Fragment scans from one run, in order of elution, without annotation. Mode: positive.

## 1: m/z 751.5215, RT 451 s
751.5206 100
123.0454 5

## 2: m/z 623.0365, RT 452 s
623.0315 100
540.0065 70
558.0156 25
477.9900 23
455.9891 14
475.9942 13
393.9703 13
619.4371 11
620.4455 9
413.9763 8
457.9819 7
331.9539 7
541.0124 6
415.9754 5
289.9458 4
351.9559 4

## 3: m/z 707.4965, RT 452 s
707.4928 100
311.2208 6
414.4403 4

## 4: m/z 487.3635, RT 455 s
487.3584 100
241.2152 5

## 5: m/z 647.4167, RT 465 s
349.0863 100
122.0599 99
174.0594 85
323.1072 64
191.0837 57
388.3185 44
189.0696 37
128.0534 28
217.0621 25
471.3819 23
275.0656 23
235.0729 18
160.0429 15
389.3206 14
284.2944 10
295.1101 9
229.0654 8
324.1116 8

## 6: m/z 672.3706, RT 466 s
550.3997 100
628.3687 22
629.3801 20
551.4064 19
672.3692 13
513.3247 9
670.3779 7
496.3506 6
497.3546 6
402.8219 5
179.1802 5
455.3231 5
633.3317 4

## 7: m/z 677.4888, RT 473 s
677.4816 100
171.0196 4

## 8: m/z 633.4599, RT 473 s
633.4554 100
631.3837 44
455.3467 32
199.0224 17
456.3500 5

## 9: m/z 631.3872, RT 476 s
455.3486 100
631.3821 94
551.4026 20
456.3575 17
550.3964 16
311.1901 14
457.3518 10
629.3726 9
151.0740 8
628.3848 7
199.0200 7
163.0054 7
629.4169 7
181.0185 6
177.1124 6

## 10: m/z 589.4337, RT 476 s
589.4337 100
151.0702 5
175.0775 4
81.0690 4
499.3688 3
291.0887 3
191.1052 3

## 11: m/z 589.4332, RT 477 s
589.4288 100
151.0743 10
191.1098 6
554.3748 4
471.3355 4
234.8904 4
189.0850 4
177.1274 4
476.3232 4
175.0332 4

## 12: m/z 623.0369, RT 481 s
623.0323 100
540.0061 86
477.9909 31
558.0184 26
475.9945 20
393.9719 17
455.9861 16
415.9725 15
413.9760 14
541.0106 10
351.9600 9
331.9523 8
289.9441 6
559.0270 5
457.9898 5
291.9419 4
395.9676 4
333.9489 4

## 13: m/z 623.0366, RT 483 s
623.0327 100
540.0059 73
477.9890 23
558.0137 15
475.9972 13
455.9877 11
415.9696 10
541.0104 10
393.9739 9
457.9813 5
413.9769 5
373.9672 5
289.9476 5
325.2135 5
621.4174 4
559.0148 4

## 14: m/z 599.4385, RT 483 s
337.2061 100
319.1953 46
338.2066 23
355.2178 13
320.1940 10
356.2213 5
325.2132 4
339.2129 3

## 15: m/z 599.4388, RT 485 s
337.2048 100
319.1953 56
338.2112 21
320.1980 16
355.2158 10
325.2127 7
225.1687 6
597.3197 6
70.0660 6
200.9519 5
351.1747 5
131.0338 4

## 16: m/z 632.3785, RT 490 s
122.0608 100
284.2970 20
114.0011 13
388.3230 12
389.3213 8
208.0421 6
123.0650 6
80.9471 5
302.1158 5
160.0480 4

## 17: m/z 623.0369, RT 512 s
623.0332 100
540.0052 80
477.9894 28
558.0161 28
475.9945 18
393.9719 15
413.9784 12
415.9750 12
541.0114 12
455.9933 10
351.9627 6
331.9518 6
289.9457 4
559.0209 4
416.9584 4
371.9736 4
125.9921 4
333.9497 3

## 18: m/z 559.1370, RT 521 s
559.1313 100
557.4562 24
447.3532 5
216.9233 5

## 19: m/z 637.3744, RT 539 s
637.3665 100
635.1475 32
634.1470 28
221.0069 6
118.9708 5
211.0932 4
163.1459 4
329.2476 4
184.8953 3
295.1516 3
205.0131 3
175.0712 3
384.2173 3

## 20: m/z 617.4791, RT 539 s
540.0052 100
617.4755 78
558.0197 29
477.9850 26
199.0210 20
615.4598 19
475.9934 19
393.9707 11
455.9839 10
337.2344 9
615.3864 9
181.0110 8
413.9758 8
415.9734 7
353.9576 6
339.2517 6
395.9679 6
289.9323 6

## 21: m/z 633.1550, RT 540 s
633.1494 100
223.0630 6
357.0666 5
358.0728 5
301.0618 3
631.4667 3
343.0144 2
224.0618 2
338.1599 2
291.2326 2
221.0012 2
343.9998 2
356.0702 2
293.2443 2
191.0043 2

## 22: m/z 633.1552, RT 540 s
633.1492 100
357.0677 3
355.0739 3
356.0688 3
225.0610 3
223.0642 3
358.0657 2
301.0600 2
300.0616 2
299.0622 1
227.0385 1
268.9948 1
286.0054 1
361.0248 1
73.0475 1
302.0646 1
149.0428 1
373.1026 1

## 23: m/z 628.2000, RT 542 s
355.0712 100
223.0637 63
331.1031 50
285.0104 28
299.0630 24
359.0314 22
371.1024 22
356.0693 19
281.0515 18
343.1053 17
73.0465 16
225.0415 11
357.0692 10
286.0134 10
300.0643 9
224.0653 9
301.0539 8
372.1133 8

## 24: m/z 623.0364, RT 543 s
623.0313 100
540.0079 88
477.9901 30
558.0186 29
475.9985 20
455.9875 19
393.9704 18
541.0119 15
331.9567 13
415.9741 13
351.9582 10
413.9798 8
353.9563 6
457.9863 5
478.9838 4
289.9474 4
269.9368 4
291.9381 4

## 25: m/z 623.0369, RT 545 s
623.0325 100
540.0065 85
477.9920 34
558.0147 31
475.9923 18
393.9701 17
455.9891 17
541.0103 16
413.9785 15
331.9535 9
415.9706 9
602.0231 6
351.9576 5
291.9390 5
373.9633 5
333.9535 4
457.9845 4
269.9390 4

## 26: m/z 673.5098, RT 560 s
673.5011 100
338.3461 25
671.4920 23
395.2748 15
114.0932 7
321.3176 7
321.2375 6
393.2663 6
109.1014 6
268.2691 6
157.1412 5
639.4637 4
83.0904 4
396.2727 4
221.2298 4

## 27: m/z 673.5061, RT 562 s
673.5038 100
321.3178 16
338.3471 15
184.8900 9
393.2624 7
671.4794 7
125.0963 7
209.0785 6
394.2651 6
277.1476 5
634.4496 5
395.2717 5
375.2543 5

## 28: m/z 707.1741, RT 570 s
707.1696 100
357.0625 5
299.0693 4
356.0771 4
355.0634 3
287.0088 3
446.7112 2
703.7916 2
184.8861 2
359.0273 2
359.0609 2
223.0638 2
282.0522 2
643.4074 2
365.2031 2
373.0952 2
551.3220 2
421.2409 1

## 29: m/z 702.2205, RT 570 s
355.0716 100
299.0624 40
356.0683 38
223.0647 37
359.0302 30
371.1038 29
341.0189 28
429.0866 25
297.0860 20
300.0641 17
224.0682 16
357.0682 16
373.0973 15
430.0787 13
282.0539 13
285.0133 13
281.0549 12
225.0423 12

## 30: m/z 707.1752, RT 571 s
707.1694 100
357.0699 3
356.0714 3
299.0581 2
355.0724 2
359.0275 2
430.0879 2
223.0633 2
285.0105 2
225.0606 1
373.0964 1
431.0817 1
705.5226 1
358.0683 1
361.0216 1
300.0650 1
224.0648 1
73.0475 1

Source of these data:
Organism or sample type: Homo sapiens
Mass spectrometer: maXis
Preparation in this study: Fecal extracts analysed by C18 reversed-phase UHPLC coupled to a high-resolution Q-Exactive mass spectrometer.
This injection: material: feces; clinical group: Crohn's disease
Title: IBD Severity Part 2 Human Samples
Repository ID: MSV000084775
